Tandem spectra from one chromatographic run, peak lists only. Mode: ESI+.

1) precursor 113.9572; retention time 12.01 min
90.948 (100), 91.948 (4), 95.026 (4), 100.008 (5), 100.945 (22), 108.011 (7), 108.958 (28)

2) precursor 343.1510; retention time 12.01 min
105.034 (21), 128.060 (3), 135.048 (4), 163.075 (100), 164.079 (11), 165.088 (4), 195.012 (4), 229.891 (4), 253.881 (4), 263.945 (5), 293.870 (5), 296.949 (3), 297.845 (4), 306.856 (3), 309.842 (3), 318.904 (4), 320.989 (3), 341.271 (3)

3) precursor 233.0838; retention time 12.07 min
105.033 (72), 154.996 (18), 163.074 (27), 166.983 (21), 180.906 (33), 188.926 (42), 193.929 (30), 210.951 (20), 211.940 (100), 215.014 (16), 219.867 (17)

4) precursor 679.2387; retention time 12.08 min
105.031 (7), 337.105 (39), 338.106 (26), 365.094 (18), 365.136 (100), 366.139 (32), 428.116 (6), 459.213 (9), 463.694 (7), 495.497 (8), 502.800 (8), 550.322 (8), 552.193 (6), 572.737 (6), 585.395 (6), 594.823 (8), 619.310 (6), 657.207 (7)

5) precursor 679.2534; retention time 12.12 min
337.104 (42), 338.097 (5), 339.112 (4), 365.090 (3), 365.138 (100), 366.140 (17), 388.810 (5), 390.785 (5), 482.659 (4), 482.856 (5), 513.575 (4), 523.524 (5), 542.207 (4), 549.250 (4), 560.793 (6), 595.313 (5), 599.828 (4), 616.080 (6)

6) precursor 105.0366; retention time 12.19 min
77.037 (12), 95.049 (15), 105.035 (100)

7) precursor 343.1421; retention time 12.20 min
105.034 (23), 123.045 (3), 149.058 (6), 163.076 (100), 164.079 (12), 165.038 (2), 248.871 (3), 258.065 (2), 265.950 (3), 276.067 (3), 287.861 (2), 292.868 (2), 295.024 (2), 301.280 (3), 305.830 (2), 319.984 (2), 323.376 (2), 325.019 (3)

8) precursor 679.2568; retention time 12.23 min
83.022 (4), 105.033 (7), 162.842 (4), 196.029 (6), 332.139 (4), 337.061 (4), 337.105 (54), 338.102 (7), 365.135 (100), 366.141 (10), 367.140 (13), 441.261 (4), 503.117 (5), 515.707 (5), 542.832 (5), 576.740 (4), 596.720 (6), 638.921 (4)

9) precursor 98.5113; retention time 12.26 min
74.942 (12), 77.998 (15), 87.005 (100), 88.023 (16), 90.948 (10), 94.989 (13), 96.009 (94)

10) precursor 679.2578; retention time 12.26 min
155.956 (6), 163.078 (5), 337.109 (27), 338.110 (21), 364.291 (6), 365.079 (9), 365.138 (100), 366.138 (21), 420.882 (5), 465.775 (6), 488.886 (6), 492.976 (5), 500.268 (5), 534.329 (6), 551.757 (7), 577.753 (6), 614.870 (6), 627.688 (6)

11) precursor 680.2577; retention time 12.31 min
83.005 (5), 243.100 (7), 337.105 (82), 338.082 (7), 338.112 (16), 339.113 (4), 365.133 (100), 366.084 (8), 366.141 (29), 367.322 (4), 367.354 (7), 367.905 (6), 421.838 (8), 464.781 (6), 574.772 (5), 618.291 (7), 661.673 (10), 672.692 (4)

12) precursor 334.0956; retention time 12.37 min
105.031 (8), 106.037 (5), 149.059 (100), 149.184 (2), 150.065 (14), 151.068 (5), 178.987 (2), 192.916 (3), 197.007 (4), 215.020 (4), 241.023 (3), 268.892 (3), 299.875 (3), 312.058 (2), 325.866 (3), 330.881 (2), 334.094 (6)

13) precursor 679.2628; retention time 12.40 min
149.062 (9), 230.069 (6), 284.021 (5), 325.031 (5), 337.103 (42), 338.112 (6), 365.136 (100), 366.100 (7), 366.140 (24), 367.139 (12), 424.772 (5), 485.486 (5), 514.897 (7), 544.635 (5), 602.637 (5), 604.384 (7), 606.791 (7), 646.035 (6)

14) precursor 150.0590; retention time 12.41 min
77.039 (8), 90.904 (8), 105.033 (100), 106.034 (30), 118.037 (8), 128.021 (7), 146.011 (8)

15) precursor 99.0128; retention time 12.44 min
87.004 (83), 90.948 (20), 96.009 (100)

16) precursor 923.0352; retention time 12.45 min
245.940 (20), 247.934 (33), 299.928 (11), 319.933 (18), 321.932 (37), 339.940 (21), 341.928 (13), 411.933 (11), 431.939 (15), 453.954 (17), 454.926 (11), 543.957 (18), 563.946 (10), 565.966 (33), 657.973 (13), 677.975 (90), 789.986 (100), 790.986 (17)

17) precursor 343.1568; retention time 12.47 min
105.032 (32), 106.037 (6), 127.835 (3), 139.110 (3), 151.007 (3), 153.992 (2), 163.031 (3), 163.075 (100), 164.081 (21), 174.001 (3), 190.015 (3), 226.031 (3), 283.032 (4), 296.106 (3), 303.027 (3), 307.879 (4), 320.863 (3), 320.960 (3)

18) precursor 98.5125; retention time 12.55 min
78.000 (29), 87.004 (100), 96.008 (41), 96.999 (17)

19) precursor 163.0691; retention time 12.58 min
105.033 (100), 139.984 (12), 140.017 (30)

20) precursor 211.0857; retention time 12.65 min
105.032 (26), 106.036 (4), 115.996 (3), 149.059 (100), 150.067 (23), 150.954 (4), 151.115 (3), 153.094 (7), 165.098 (8), 172.954 (3), 181.024 (3), 186.961 (3), 187.037 (4), 191.968 (4), 192.103 (3), 195.139 (3), 199.925 (6), 204.975 (4)

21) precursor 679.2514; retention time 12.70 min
149.060 (10), 273.787 (5), 277.815 (6), 290.864 (7), 337.040 (5), 337.107 (50), 338.109 (11), 349.830 (6), 365.092 (4), 365.136 (100), 366.134 (23), 381.262 (6), 404.975 (5), 578.316 (6), 583.033 (5), 583.467 (5), 589.280 (7), 618.852 (7)

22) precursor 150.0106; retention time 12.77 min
77.037 (36), 105.034 (100), 106.036 (12), 108.918 (8), 122.019 (13), 128.019 (8), 132.000 (13), 146.030 (13), 150.014 (9)

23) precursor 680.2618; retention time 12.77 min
105.035 (6), 115.035 (4), 149.060 (8), 292.024 (7), 309.913 (7), 337.104 (58), 338.101 (17), 365.135 (100), 366.145 (33), 397.016 (6), 399.362 (5), 410.822 (6), 493.242 (5), 519.330 (6), 525.116 (6), 568.753 (7), 607.893 (8), 636.675 (5)

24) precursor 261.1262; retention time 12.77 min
139.035 (100), 144.068 (70), 199.063 (63), 207.142 (50), 215.023 (57), 221.930 (65), 238.930 (52), 249.059 (82)

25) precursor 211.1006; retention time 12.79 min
99.042 (3), 105.032 (29), 116.983 (3), 139.963 (3), 144.005 (4), 149.059 (100), 150.061 (14), 151.067 (3), 153.088 (2), 162.007 (3), 166.123 (3), 169.970 (2), 172.955 (3), 186.964 (7), 190.960 (5), 193.089 (3)

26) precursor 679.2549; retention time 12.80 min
128.000 (7), 334.073 (5), 337.105 (75), 337.842 (4), 338.058 (6), 338.111 (11), 365.036 (5), 365.098 (7), 365.135 (100), 366.146 (22), 367.146 (11), 445.403 (4), 487.492 (5), 490.807 (5), 513.374 (5), 517.954 (4), 577.497 (5), 617.883 (6)

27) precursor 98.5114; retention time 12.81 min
87.003 (100), 96.009 (51)

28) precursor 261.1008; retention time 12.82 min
95.090 (100), 105.032 (67), 136.934 (89), 155.110 (69), 172.990 (47), 177.165 (47), 211.958 (50), 219.948 (69), 229.751 (67), 237.946 (61), 255.893 (50), 256.897 (50)

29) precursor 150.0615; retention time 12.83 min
105.034 (100), 106.035 (10), 130.964 (6), 146.044 (7), 150.061 (82)

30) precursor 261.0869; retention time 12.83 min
105.033 (100), 152.933 (39), 174.964 (61), 191.144 (45), 191.931 (41), 201.866 (45), 225.921 (57), 227.156 (57), 234.959 (73), 237.926 (36), 238.896 (59), 247.086 (98), 256.905 (52), 258.113 (64)

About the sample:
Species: Homo sapiens
Instrument: maXis
Preparation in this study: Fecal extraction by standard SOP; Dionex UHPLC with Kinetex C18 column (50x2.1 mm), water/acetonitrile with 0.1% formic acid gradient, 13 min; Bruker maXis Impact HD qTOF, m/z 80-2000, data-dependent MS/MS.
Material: feces
Study: Danone fermentation study
MassIVE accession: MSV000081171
